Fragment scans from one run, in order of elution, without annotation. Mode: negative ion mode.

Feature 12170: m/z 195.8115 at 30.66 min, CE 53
m/e = 57.003,69.039,70.968,78.988,160.843,195.811
Intensity = 0.165,0.125,0.131,0.152,1.000,0.209

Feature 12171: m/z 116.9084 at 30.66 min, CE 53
m/e = 73.029,99.927
Intensity = 0.240,1.000

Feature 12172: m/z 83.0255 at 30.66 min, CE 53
m/e = 65.950,74.649,79.663,83.026
Intensity = 0.312,0.335,0.276,1.000

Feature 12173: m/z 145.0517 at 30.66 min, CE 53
m/e = 87.317,115.922,121.923
Intensity = 0.685,1.000,0.672

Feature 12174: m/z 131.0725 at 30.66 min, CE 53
m/e = 62.852,89.868,104.737,109.632,110.820
Intensity = 0.702,0.817,0.852,1.000,0.980

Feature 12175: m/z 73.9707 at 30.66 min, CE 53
m/e = 50.513,51.102
Intensity = 0.988,1.000

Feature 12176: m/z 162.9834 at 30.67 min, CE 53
m/e = 51.549,51.610,55.163,60.723,66.977,80.359,95.480
Intensity = 1.000,0.948,0.852,0.822,0.863,0.893,0.898

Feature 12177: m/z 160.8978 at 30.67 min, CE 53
m/e = 58.965,122.070,141.121
Intensity = 0.858,1.000,0.982

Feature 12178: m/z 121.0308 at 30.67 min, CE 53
m/e = 63.990,65.087,91.976
Intensity = 0.861,0.789,1.000

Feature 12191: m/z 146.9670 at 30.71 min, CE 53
m/e = 52.320,52.499,55.614,61.988,98.076,104.114,137.311
Intensity = 0.021,0.024,0.021,1.000,0.023,0.024,0.024

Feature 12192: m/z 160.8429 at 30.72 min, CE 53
m/e = 61.855,65.929,102.525,114.557,120.339,160.843
Intensity = 0.228,0.229,0.296,0.251,0.288,1.000

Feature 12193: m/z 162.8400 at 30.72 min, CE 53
m/e = 55.033,65.023,129.965,138.006,162.841
Intensity = 0.287,0.228,0.262,0.275,1.000

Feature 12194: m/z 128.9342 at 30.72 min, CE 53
m/e = 75.361,80.698,84.237,98.135
Intensity = 0.871,0.786,0.836,1.000

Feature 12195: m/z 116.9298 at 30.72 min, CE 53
m/e = 73.030,75.091,85.118,99.927,116.930
Intensity = 0.222,0.160,0.144,1.000,0.911

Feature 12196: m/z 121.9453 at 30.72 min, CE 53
m/e = 55.323,61.988,65.357,95.589
Intensity = 0.112,1.000,0.134,0.178

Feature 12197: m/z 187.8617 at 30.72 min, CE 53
m/e = 61.988,79.067,111.973,128.842,159.880
Intensity = 1.000,0.626,0.650,0.715,0.904

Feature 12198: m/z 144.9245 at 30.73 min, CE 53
m/e = 50.866,56.102,67.942,69.233,70.290,88.660,135.979,142.583
Intensity = 0.729,0.894,0.947,0.959,0.874,0.835,0.847,1.000

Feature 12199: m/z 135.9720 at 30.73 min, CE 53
m/e = 91.973,111.880,112.102,123.067,135.972
Intensity = 0.872,0.688,0.719,0.751,1.000

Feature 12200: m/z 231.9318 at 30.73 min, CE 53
m/e = 74.898,91.974,119.202,126.059,193.303,230.308
Intensity = 0.932,0.870,0.851,0.862,1.000,0.888

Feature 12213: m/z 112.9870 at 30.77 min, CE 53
m/e = 68.996,77.184,96.908,111.329
Intensity = 1.000,0.154,0.157,0.150

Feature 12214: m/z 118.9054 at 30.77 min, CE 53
m/e = 54.534,58.833,59.639,74.928,98.894
Intensity = 1.000,0.821,0.859,0.933,0.993

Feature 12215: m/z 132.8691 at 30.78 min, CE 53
m/e = 55.737,64.314,68.666,78.535,88.503,132.869
Intensity = 0.252,0.257,0.279,0.319,0.280,1.000

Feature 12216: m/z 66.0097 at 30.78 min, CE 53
m/e = 58.918,66.010
Intensity = 0.046,1.000

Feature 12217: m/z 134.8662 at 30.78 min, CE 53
m/e = 91.975,99.927,134.867
Intensity = 0.681,0.916,1.000

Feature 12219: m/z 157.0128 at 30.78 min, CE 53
m/e = 55.818,85.617,88.534,89.044,91.976,93.007,135.481
Intensity = 0.379,0.389,0.402,0.492,1.000,0.445,0.468

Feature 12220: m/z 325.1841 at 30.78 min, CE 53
m/e = 79.958,119.052,183.013,194.775,325.183
Intensity = 0.795,1.000,0.963,0.671,0.997

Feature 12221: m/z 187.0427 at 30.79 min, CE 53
m/e = 61.479,62.836,71.148,103.511,107.621,115.022,115.879,118.389,187.043
Intensity = 0.326,0.321,0.435,0.408,0.407,1.000,0.465,0.429,0.895

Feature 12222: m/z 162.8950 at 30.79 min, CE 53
m/e = 55.372,66.159,69.900,74.275,74.643,81.691,134.586,154.507
Intensity = 0.670,0.741,0.787,0.731,0.769,0.895,1.000,0.923

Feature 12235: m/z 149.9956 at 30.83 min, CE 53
m/e = 56.046,73.997,106.006,149.996
Intensity = 0.393,0.481,0.813,1.000

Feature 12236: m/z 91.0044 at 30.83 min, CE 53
m/e = 54.344
Intensity = 1.000

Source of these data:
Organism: Rattus norvegicus
Mass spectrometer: Thermo Q Exactive Orbitrap
Preparation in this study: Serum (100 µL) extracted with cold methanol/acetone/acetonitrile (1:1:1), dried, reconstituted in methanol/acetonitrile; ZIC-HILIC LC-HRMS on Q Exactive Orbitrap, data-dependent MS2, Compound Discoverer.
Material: serum
Time: 3 weeks treatment
Treatment: vehicle (saline)
Health: control (group housed)
Sample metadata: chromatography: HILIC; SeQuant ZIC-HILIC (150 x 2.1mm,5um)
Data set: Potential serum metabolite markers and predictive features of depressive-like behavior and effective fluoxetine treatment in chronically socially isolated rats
